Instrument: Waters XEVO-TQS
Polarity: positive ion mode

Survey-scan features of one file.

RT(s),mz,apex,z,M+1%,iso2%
237,262.753,1.7e7,-,-,-
237,262.625,1.6e7,-,-,-
237,262.689,1.6e7,-,-,-
237,262.497,1.5e7,-,-,-
237,263.073,1.5e7,-,-,-
237,262.433,1.3e7,-,-,-
244,334.631,2.9e7,-,-,-
244,686.659,1.2e7,-,-,-
247,144.856,1.9e7,-,-,-
247,144.536,1.7e7,-,-,-
247,144.472,1.3e7,-,-,-
247,686.851,1.0e7,-,-,-
250,144.984,2.1e7,-,-,-
250,262.945,1.9e7,-,-,-
250,144.920,1.9e7,-,-,-
250,144.664,1.8e7,-,-,-
250,144.792,1.8e7,-,-,-
250,145.048,1.7e7,-,-,-
250,144.600,1.5e7,-,-,-
253,180.954,3.3e7,-,-,-
253,180.634,2.9e7,-,-,-
253,180.762,2.8e7,-,-,-
253,180.890,2.8e7,-,-,-
253,180.826,2.7e7,-,-,-
253,181.018,2.7e7,-,-,-
253,180.698,2.6e7,-,-,-
253,181.146,2.5e7,-,-,-
253,140.247,2.1e7,-,-,-
253,181.211,2.1e7,-,-,-
253,139.415,1.6e7,-,-,-
253,262.561,1.5e7,-,-,-
253,180.442,1.3e7,-,-,-
253,178.522,1.2e7,-,-,-
253,687.043,1.1e7,-,-,-
253,145.176,1.1e7,-,-,-
256,140.183,3.3e7,-,-,-
256,181.082,2.9e7,-,-,-
256,139.479,2.7e7,-,-,-
256,267.873,2.6e7,-,-,-
256,268.065,2.6e7,-,-,-
256,267.681,2.6e7,-,-,-
256,267.617,2.6e7,-,-,-
256,267.489,2.1e7,-,-,-
256,267.425,1.6e7,-,-,-
256,685.315,1.3e7,-,-,-
256,358.377,1.3e7,-,-,-
256,358.505,1.2e7,-,-,-
256,181.275,1.2e7,-,-,-
256,359.465,1.1e7,-,-,-
256,358.953,1.0e7,-,-,-
256,798.924,9.4e6,-,-,-
259,267.809,2.6e7,-,-,-
259,268.001,2.6e7,-,-,-
259,267.937,2.6e7,-,-,-
259,267.553,1.8e7,-,-,-
259,358.569,1.4e7,-,-,-
259,358.697,1.3e7,-,-,-
259,358.441,1.2e7,-,-,-
259,832.975,1.2e7,-,-,-
259,358.825,1.2e7,-,-,-
259,358.313,1.1e7,-,-,-
259,305.572,1.1e7,-,-,-
259,358.249,1.1e7,-,-,-
259,358.761,1.1e7,-,-,-
259,402.156,1.0e7,-,-,-
259,686.595,9.7e6,-,-,-
259,401.964,9.2e6,-,-,-
263,831.503,1.5e7,-,-,-
263,685.123,1.4e7,-,-,-
263,833.359,1.3e7,-,-,-
263,832.527,1.3e7,-,-,-
263,358.633,1.1e7,-,-,-
263,833.615,1.1e7,-,-,-
263,833.743,1.1e7,-,-,-
263,833.231,1.1e7,-,-,-
263,362.665,1.0e7,-,-,-
263,542.135,9.6e6,-,-,-
263,833.935,9.3e6,-,-,-
282,567.865,3.5e7,-,-,-
285,456.817,3.5e7,-,-,-
285,456.881,3.3e7,-,-,-
285,374.698,3.3e7,-,-,-
285,456.497,3.2e7,-,-,-
285,374.442,3.1e7,-,-,-
285,374.890,3.0e7,-,-,-
285,456.945,3.0e7,-,-,-
285,456.305,2.8e7,-,-,-
285,457.009,2.5e7,-,-,-
288,374.826,3.3e7,-,-,-
288,374.762,3.2e7,-,-,-
288,293.155,3.0e7,-,-,-
288,129.238,3.0e7,-,-,-
288,226.910,2.4e7,-,-,-
288,226.782,2.1e7,-,-,-
291,487.155,2.9e7,-,-,-
291,344.872,1.8e7,-,-,-
291,344.936,1.6e7,-,-,-
294,459.633,1.9e7,-,-,-
294,344.616,1.6e7,-,-,-
294,262.945,1.4e7,-,-,-
297,486.707,3.0e7,-,-,-
297,487.603,1.5e7,-,-,-
297,414.829,1.2e7,-,-,-
301,487.283,2.8e7,-,-,-
301,487.027,2.7e7,-,-,-
301,262.817,1.6e7,-,-,-
301,263.009,1.4e7,-,-,-
301,144.600,1.3e7,-,-,-
301,262.753,1.3e7,-,-,-
301,415.021,1.1e7,-,-,-
301,144.472,1.1e7,-,-,-
304,178.842,2.5e7,-,-,-
304,178.522,1.6e7,-,-,-
304,262.689,1.5e7,-,-,-
304,262.625,1.4e7,-,-,-
304,262.881,1.3e7,-,-,-
307,179.098,2.4e7,-,-,-
307,179.034,2.4e7,-,-,-
307,178.714,2.3e7,-,-,-
307,178.586,1.9e7,-,-,-
307,334.631,1.1e7,-,-,-
310,486.771,2.8e7,-,-,-
310,487.219,2.6e7,-,-,-
310,486.899,2.5e7,-,-,-
310,181.146,2.1e7,-,-,-
310,609.469,1.2e7,-,-,-
310,460.081,1.1e7,-,-,-
310,459.825,1.0e7,-,-,-
310,348.968,1.0e7,-,-,-
313,267.553,3.2e7,-,-,-
313,268.129,3.0e7,-,-,-
313,181.018,2.1e7,-,-,-
313,356.841,1.9e7,-,-,-
313,356.777,1.8e7,-,-,-
313,180.570,1.7e7,-,-,-
313,356.969,1.5e7,-,-,-
313,610.045,1.0e7,-,-,-
316,486.835,2.8e7,-,-,-
316,140.119,2.1e7,-,-,-
316,485.619,2.0e7,-,-,-
316,181.082,1.9e7,-,-,-
316,270.178,1.5e7,-,-,-
316,267.297,1.4e7,-,-,-
316,570.170,9.6e6,-,-,-
320,487.347,2.6e7,-,-,-
320,487.539,2.1e7,-,-,-
320,180.762,2.0e7,-,-,-
320,139.479,1.4e7,-,-,-
320,356.328,1.3e7,-,-,-
320,487.667,1.2e7,-,-,-
320,570.234,9.5e6,-,-,-
323,180.698,1.8e7,-,-,-
323,356.905,1.7e7,-,-,-
323,798.924,1.2e7,-,-,-
323,798.732,1.1e7,-,-,-
323,798.796,1.1e7,-,-,-
326,356.649,1.9e7,-,-,-
326,356.585,1.9e7,-,-,-
326,362.665,1.2e7,-,-,-
326,542.135,1.2e7,-,-,-
326,251.040,1.1e7,-,-,-
326,402.156,9.0e6,-,-,-
329,139.799,2.4e7,-,-,-
329,268.193,2.1e7,-,-,-
329,359.465,1.6e7,-,-,-
329,798.412,1.3e7,-,-,-
329,798.668,1.1e7,-,-,-
332,140.055,2.5e7,-,-,-
332,139.863,2.5e7,-,-,-
332,139.927,2.3e7,-,-,-
332,180.954,2.0e7,-,-,-
332,139.607,2.0e7,-,-,-
332,356.521,1.6e7,-,-,-
332,799.116,9.9e6,-,-,-
332,610.237,9.9e6,-,-,-
335,139.735,2.3e7,-,-,-
335,180.890,2.1e7,-,-,-
335,140.183,1.6e7,-,-,-
335,180.506,1.5e7,-,-,-
335,542.263,1.0e7,-,-,-
335,542.071,1.0e7,-,-,-
339,180.826,2.0e7,-,-,-
339,180.634,1.8e7,-,-,-
339,181.211,1.5e7,-,-,-
339,686.339,1.0e7,-,-,-
342,359.081,9.9e6,-,-,-
345,542.007,1.3e7,-,-,-
345,798.860,1.2e7,-,-,-
345,798.476,1.1e7,-,-,-
348,486.963,2.8e7,-,-,-
348,140.247,1.2e7,-,-,-
348,622.014,9.9e6,-,-,-
351,178.650,2.0e7,-,-,-
351,798.412,1.2e7,-,-,-
351,798.604,1.2e7,-,-,-
351,798.988,1.1e7,-,-,-
351,610.109,1.1e7,-,-,-
354,487.091,2.8e7,-,-,-
354,139.991,2.4e7,-,-,-
354,833.807,1.4e7,-,-,-
